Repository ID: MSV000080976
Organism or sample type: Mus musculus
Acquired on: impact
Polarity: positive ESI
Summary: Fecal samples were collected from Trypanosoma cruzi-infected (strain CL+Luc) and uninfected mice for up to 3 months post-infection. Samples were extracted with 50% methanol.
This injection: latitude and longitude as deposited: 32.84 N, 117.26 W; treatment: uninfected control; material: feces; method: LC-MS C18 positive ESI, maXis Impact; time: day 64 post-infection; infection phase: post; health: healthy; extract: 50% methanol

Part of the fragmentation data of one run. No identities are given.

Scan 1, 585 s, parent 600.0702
99.0850, 18
117.0956, 49
157.1259, 22
175.1382, 24
313.2009, 27
331.2112, 26
361.2200, 23
366.2355, 20
371.2425, 22
380.2495, 19
389.2546, 76
395.2524, 23
409.2694, 17
419.2598, 36
424.2732, 34
424.7745, 18
438.2894, 18
447.2942, 66
448.2970, 18
453.2955, 27
453.7957, 18
477.3046, 35
482.3174, 23
505.3343, 52
535.3469, 32
563.3776, 48
593.3891, 38
600.0704, 999

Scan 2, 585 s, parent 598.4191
117.0966, 767
157.1260, 367
175.1361, 414
233.1790, 263
313.2030, 327
331.2112, 316
351.2267, 262
361.2180, 467
366.2350, 297
371.2439, 260
380.2461, 307
389.2536, 798
395.2570, 287
409.2683, 275
419.2630, 649
424.2757, 414
447.2946, 999
448.2979, 359
453.2972, 417
477.3040, 486
482.3174, 342
505.3356, 760
506.3396, 282
511.3378, 273
535.3455, 537
563.3770, 692
593.3860, 565
595.3961, 410

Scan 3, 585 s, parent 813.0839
99.0861, 304
115.0810, 267
117.0959, 999
157.1085, 414
157.1265, 421
175.1378, 769
186.1288, 513
215.1502, 244
233.1775, 500
313.1999, 207
331.2132, 295
389.2539, 715
447.2940, 908
448.2990, 215
505.3358, 892
506.3399, 206
563.3765, 853
564.3828, 275
621.4189, 771
622.4209, 246
679.4605, 687
680.4658, 291
737.5013, 556
738.5061, 262
756.1693, 209
756.5031, 247
795.5433, 398
796.5449, 191

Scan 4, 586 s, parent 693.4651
99.0857, 39
117.0961, 133
133.0907, 45
157.1273, 51
175.1376, 77
233.1797, 44
331.2051, 40
349.1852, 51
389.2488, 123
407.2281, 40
409.2701, 44
418.2550, 53
438.2921, 40
447.2925, 157
448.2951, 48
465.2683, 41
476.3027, 62
505.3322, 163
523.3113, 42
534.3413, 53
563.3733, 126
564.3819, 42
581.3513, 40
621.4187, 107
639.3925, 53
679.4589, 107
680.4630, 46
693.4653, 999

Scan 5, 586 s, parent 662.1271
87.0499, 326
89.0657, 365
99.0854, 529
115.0803, 505
117.0963, 999
133.0908, 539
157.1261, 465
175.1372, 686
233.1788, 443
389.2524, 622
403.2485, 380
405.2469, 434
417.2655, 368
419.2634, 441
433.2790, 420
447.2951, 736
491.3172, 386
505.3353, 716
535.3448, 356
551.3425, 326
563.3760, 534
579.3752, 364
593.3887, 341
621.4199, 529
651.4282, 407
658.7723, 465
659.1076, 748
659.4402, 356

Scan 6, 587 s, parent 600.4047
99.0853, 18
117.0967, 40
157.1265, 16
175.1358, 34
233.1785, 17
313.2019, 17
331.2116, 20
361.2205, 28
371.2426, 22
380.2484, 19
389.2550, 71
395.2517, 24
409.2730, 20
419.2614, 35
424.2748, 24
433.2786, 18
447.2938, 74
453.2965, 30
477.3059, 32
482.3164, 18
505.3351, 43
506.3381, 17
511.3390, 17
535.3471, 33
540.3597, 18
563.3787, 52
593.3889, 32
600.4058, 999

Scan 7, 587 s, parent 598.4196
115.0796, 229
117.0963, 546
157.1265, 225
175.1378, 427
313.2018, 285
331.2108, 256
361.2220, 292
366.2318, 217
371.2439, 238
389.2525, 780
395.2568, 271
409.2694, 228
419.2644, 527
424.2749, 432
424.7740, 215
433.2783, 216
438.2874, 214
447.2934, 999
453.2954, 377
477.3053, 382
482.3170, 252
505.3359, 828
535.3488, 342
563.3769, 697
564.3843, 250
593.3879, 411
595.1389, 240
595.3907, 299

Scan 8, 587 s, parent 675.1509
99.0858, 199
117.0961, 607
133.0903, 252
157.1260, 203
175.1373, 420
233.1789, 225
305.1618, 184
363.2024, 207
389.2531, 515
396.2424, 182
409.2694, 193
421.2444, 194
425.2654, 203
438.2906, 187
447.2955, 580
454.2852, 267
479.2851, 186
483.3078, 238
505.3366, 438
512.3303, 205
537.3262, 187
563.3774, 423
595.3677, 231
621.4199, 432
653.4076, 283
672.7767, 926
673.1112, 999
673.4474, 736

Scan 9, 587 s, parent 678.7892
99.0864, 47
117.0962, 89
133.0905, 47
157.1253, 42
175.1374, 69
313.2017, 44
363.2023, 47
371.2419, 41
380.2509, 44
389.2530, 106
396.2448, 52
421.2423, 42
425.2650, 60
438.2897, 46
447.2939, 131
454.2856, 57
454.7863, 39
483.3060, 58
505.3352, 101
512.3271, 51
541.3494, 38
563.3755, 96
595.3691, 41
621.4200, 107
653.4095, 58
675.4487, 43
675.9498, 49
678.7894, 999

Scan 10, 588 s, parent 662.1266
87.0501, 377
99.0855, 478
117.0960, 999
133.0909, 543
151.0906, 386
157.1269, 411
175.1374, 931
233.1783, 432
313.2020, 362
377.2161, 401
389.2533, 684
403.2505, 353
432.2731, 400
433.2782, 450
435.2595, 448
447.2946, 989
461.2930, 530
490.3131, 477
491.3178, 407
493.3028, 376
505.3350, 884
551.3409, 380
563.3768, 767
607.4018, 360
609.3824, 458
621.4190, 698
658.7674, 481
659.1068, 444

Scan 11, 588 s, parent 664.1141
99.0859, 36
117.0960, 88
133.0909, 44
157.1266, 42
175.1369, 62
233.1787, 37
313.1997, 40
374.2305, 39
377.2161, 37
380.2484, 44
389.2525, 86
403.2485, 49
409.2691, 39
432.2722, 54
433.2786, 36
435.2600, 38
438.2894, 39
447.2948, 105
461.2929, 66
490.3136, 53
491.3169, 36
505.3354, 86
519.3335, 41
551.3385, 42
563.3763, 77
609.3847, 42
621.4188, 74
664.1140, 999

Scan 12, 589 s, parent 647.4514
99.0861, 606
115.0811, 352
117.0957, 999
157.1278, 613
175.1375, 985
233.1783, 477
361.2224, 385
389.2520, 662
391.2330, 487
405.2470, 348
419.2644, 578
433.2802, 364
439.2810, 449
447.2946, 985
449.2748, 457
477.3027, 494
491.3225, 447
505.3332, 732
535.3461, 448
563.3760, 656
593.3854, 469
607.4009, 344
621.4188, 752
623.3954, 429
637.4144, 406
644.0969, 808
644.4319, 914
644.7663, 623

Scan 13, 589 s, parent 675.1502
115.0802, 112
117.0960, 293
133.0912, 139
157.1274, 139
175.1366, 205
233.1783, 167
313.2022, 110
363.2001, 138
371.2430, 119
389.2527, 289
396.2437, 124
421.2423, 125
425.2657, 122
438.2932, 119
447.2949, 344
454.2853, 140
483.3055, 138
505.3344, 300
512.3264, 165
563.3774, 240
595.3680, 140
621.4179, 248
649.1034, 175
649.4357, 133
653.4075, 171
672.7756, 892
673.1107, 999
673.4461, 623

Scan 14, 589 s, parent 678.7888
117.0960, 107
133.0907, 51
175.1369, 76
186.1280, 41
331.2108, 47
363.2015, 80
380.2501, 40
389.2525, 113
396.2423, 46
409.2698, 45
421.2428, 39
425.2646, 70
438.2912, 46
447.2944, 145
454.2858, 58
454.7886, 40
483.3063, 56
483.8056, 39
505.3358, 122
512.3276, 68
541.3459, 53
563.3770, 117
595.3695, 44
621.4193, 88
622.4255, 39
653.4093, 73
675.4493, 48
678.7892, 999

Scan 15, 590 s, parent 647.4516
99.0860, 344
115.0809, 385
117.0964, 999
133.0914, 319
157.1274, 423
175.1369, 601
233.1783, 352
313.2009, 306
333.1913, 286
389.2527, 640
391.2324, 358
410.2600, 375
419.2647, 302
433.2792, 329
439.2801, 376
447.2957, 924
449.2772, 382
468.3028, 335
497.3238, 376
505.3354, 779
507.3145, 377
563.3758, 744
564.3814, 292
565.3595, 366
621.4194, 596
623.3999, 446
644.0969, 279
644.4315, 420

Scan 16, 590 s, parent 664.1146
99.0864, 36
117.0959, 82
133.0906, 40
151.0900, 42
175.1377, 46
313.2014, 42
331.2113, 39
374.2318, 39
377.2173, 50
380.2487, 42
389.2538, 92
403.2520, 56
409.2690, 56
432.2729, 61
435.2596, 37
438.2909, 38
447.2954, 118
461.2938, 63
490.3151, 61
490.8147, 39
505.3362, 94
519.3353, 49
548.3563, 37
563.3777, 90
564.3839, 37
609.3832, 38
621.4188, 87
664.1147, 999

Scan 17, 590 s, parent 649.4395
99.0857, 44
117.0963, 100
133.0914, 36
157.1261, 39
175.1375, 70
186.1282, 35
233.1793, 40
313.2047, 45
331.2126, 36
381.2397, 44
389.2542, 101
391.2341, 49
409.2699, 48
410.2618, 59
439.2811, 57
447.2957, 107
448.2994, 33
449.2746, 48
468.3036, 58
497.3237, 45
505.3366, 92
507.3185, 33
526.3421, 46
563.3785, 88
607.4034, 36
621.4180, 79
623.4010, 62
649.4393, 999

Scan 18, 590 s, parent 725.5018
87.0509, 362
89.0653, 262
99.0863, 410
115.0809, 292
117.0959, 999
133.0907, 538
157.1272, 514
175.1368, 758
177.1181, 272
233.1772, 358
361.2225, 270
377.2180, 264
419.2623, 278
447.2913, 263
449.2747, 262
477.3073, 323
521.3329, 252
637.4114, 266
651.4310, 284
667.4229, 248
681.4424, 292
695.4555, 337
709.4725, 362
721.8134, 262
722.1454, 753
722.4799, 841
722.8143, 491
723.4770, 267

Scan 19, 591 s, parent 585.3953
117.0963, 26
157.1066, 13
175.1371, 16
186.1277, 13
313.2014, 15
331.2117, 15
351.2292, 12
371.2409, 14
373.2413, 13
375.2372, 20
380.2469, 13
389.2550, 54
402.2591, 17
409.2709, 13
431.2804, 26
433.2792, 43
447.2947, 55
460.3032, 18
489.3229, 17
491.3224, 27
505.3341, 36
549.3638, 24
563.3771, 34
564.3845, 15
582.3718, 16
583.8850, 12
585.3961, 999

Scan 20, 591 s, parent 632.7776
87.0506, 288
99.0858, 389
115.0811, 335
117.0961, 883
157.1262, 381
175.1379, 617
233.1778, 356
313.2020, 342
347.2072, 370
375.2383, 274
389.2542, 826
405.2489, 418
417.2659, 290
433.2787, 347
446.2871, 365
447.2944, 999
463.2883, 483
477.3057, 303
491.3201, 345
505.3358, 854
506.3419, 300
521.3314, 428
563.3781, 808
579.3713, 382
607.4051, 325
621.4210, 618
629.4188, 475
629.7578, 519

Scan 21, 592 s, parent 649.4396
99.0856, 34
117.0960, 87
175.1377, 56
177.1171, 35
313.2021, 51
333.1921, 35
371.2415, 35
380.2491, 35
381.2410, 45
389.2548, 93
391.2323, 52
409.2693, 44
410.2624, 63
438.2903, 45
439.2821, 67
447.2962, 130
449.2743, 41
467.3107, 33
468.3027, 60
497.3248, 51
505.3384, 91
507.3173, 41
526.3427, 37
563.3798, 85
565.3578, 36
621.4191, 83
623.4008, 55
649.4396, 999

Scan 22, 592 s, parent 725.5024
87.0507, 375
89.0654, 368
99.0860, 516
115.0800, 277
117.0964, 999
133.0914, 523
157.1275, 463
175.1377, 804
177.1170, 333
233.1788, 443
389.2504, 275
419.2652, 278
447.2944, 476
477.3047, 251
491.3206, 233
505.3319, 306
563.3769, 367
621.4158, 364
651.4314, 237
653.4112, 241
679.4578, 277
683.4242, 232
721.8110, 467
722.1484, 667
722.4837, 841
722.8151, 252
723.1492, 245
723.4847, 346

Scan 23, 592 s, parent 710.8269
89.0654, 292
99.0863, 413
115.0803, 380
117.0958, 941
133.0913, 516
157.1273, 380
175.1380, 747
177.1174, 268
233.1781, 281
391.2338, 278
419.2637, 301
447.2937, 264
463.2920, 273
477.3054, 264
535.3480, 288
563.3719, 248
579.3714, 249
609.3848, 233
623.3976, 238
637.4186, 392
651.4310, 287
667.4293, 243
681.4389, 291
695.4604, 279
707.4728, 713
707.8066, 999
708.1429, 658
708.4750, 267

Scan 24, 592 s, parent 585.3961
99.0864, 12
117.0956, 28
157.1092, 12
157.1257, 13
175.1386, 21
313.2009, 15
331.2140, 17
351.2274, 12
371.2361, 12
375.2344, 22
389.2529, 56
402.2648, 34
409.2729, 17
431.2759, 16
433.2806, 41
447.2968, 41
460.3044, 26
489.3248, 17
489.8275, 13
491.3252, 29
505.3383, 41
506.3431, 17
549.3632, 23
563.3743, 38
582.3727, 12
583.8816, 16
585.3971, 999

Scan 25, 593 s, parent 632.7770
87.0504, 243
115.0804, 270
117.0962, 760
157.1272, 360
175.1372, 432
233.1795, 251
313.2023, 256
331.2121, 291
347.2076, 310
371.2442, 236
380.2496, 292
388.2465, 260
389.2533, 810
405.2483, 441
417.2664, 280
419.2651, 235
438.2887, 280
446.2892, 310
447.2947, 999
463.2885, 389
475.3073, 273
504.3273, 265
505.3367, 776
521.3306, 396
563.3788, 767
579.3733, 389
621.4178, 670
622.4245, 255

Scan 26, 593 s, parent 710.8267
87.0495, 304
89.0657, 298
99.0859, 560
115.0805, 495
117.0962, 999
133.0911, 581
157.1268, 432
175.1376, 796
177.1178, 404
233.1794, 433
389.2520, 395
391.2368, 332
419.2644, 397
447.2933, 567
491.3224, 345
505.3324, 560
535.3472, 325
563.3739, 378
579.3697, 302
621.4171, 353
651.4304, 296
665.4481, 300
679.4586, 294
695.4606, 325
707.1316, 304
707.4709, 804
707.8065, 857
708.1364, 424

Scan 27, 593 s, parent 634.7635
117.0958, 60
175.1373, 52
313.2031, 35
331.2121, 36
347.2060, 36
359.2281, 34
380.2495, 43
388.2470, 49
389.2525, 97
405.2483, 58
409.2702, 39
417.2674, 60
438.2905, 40
446.2878, 49
447.2956, 119
463.2905, 48
475.3068, 56
475.8118, 35
504.3279, 44
505.3375, 95
521.3293, 43
563.3767, 87
564.3827, 31
579.3740, 46
621.4194, 70
622.4246, 32
631.6620, 36
634.7637, 999

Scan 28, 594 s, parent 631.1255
99.0859, 249
117.0965, 643
157.1257, 202
175.1378, 531
233.1785, 320
313.2016, 318
331.2122, 210
347.2081, 313
371.2447, 212
380.2484, 213
388.2455, 274
389.2527, 681
405.2469, 418
409.2698, 310
417.2686, 336
438.2925, 253
445.2823, 206
446.2868, 352
447.2953, 999
448.2983, 240
463.2882, 456
475.3100, 354
504.3323, 274
505.3364, 859
521.3313, 308
563.3784, 626
579.3724, 400
621.4201, 591

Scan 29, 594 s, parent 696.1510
99.0858, 388
115.0806, 330
117.0958, 724
133.0913, 413
157.1267, 404
175.1379, 636
233.1787, 359
361.2237, 230
391.2334, 265
405.2511, 288
417.2682, 280
419.2645, 267
447.2952, 290
463.2886, 218
477.3072, 281
505.3385, 230
535.3474, 245
579.3734, 219
593.3884, 249
623.4027, 221
637.4151, 274
651.4323, 260
679.4566, 230
681.4426, 256
692.7952, 690
693.1318, 999
693.4666, 530
693.8030, 279

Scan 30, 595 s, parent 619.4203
115.0803, 27
117.0960, 72
157.1269, 24
175.1375, 36
186.1282, 25
233.1779, 24
313.2016, 31
331.2122, 30
361.2224, 31
366.2346, 27
371.2429, 25
389.2545, 64
395.2556, 31
419.2642, 50
424.2761, 38
438.2909, 25
447.2956, 93
453.2977, 29
477.3075, 44
482.3190, 30
505.3365, 79
506.3409, 21
511.3376, 21
535.3458, 42
563.3779, 64
564.3822, 24
593.3887, 47
619.4196, 999
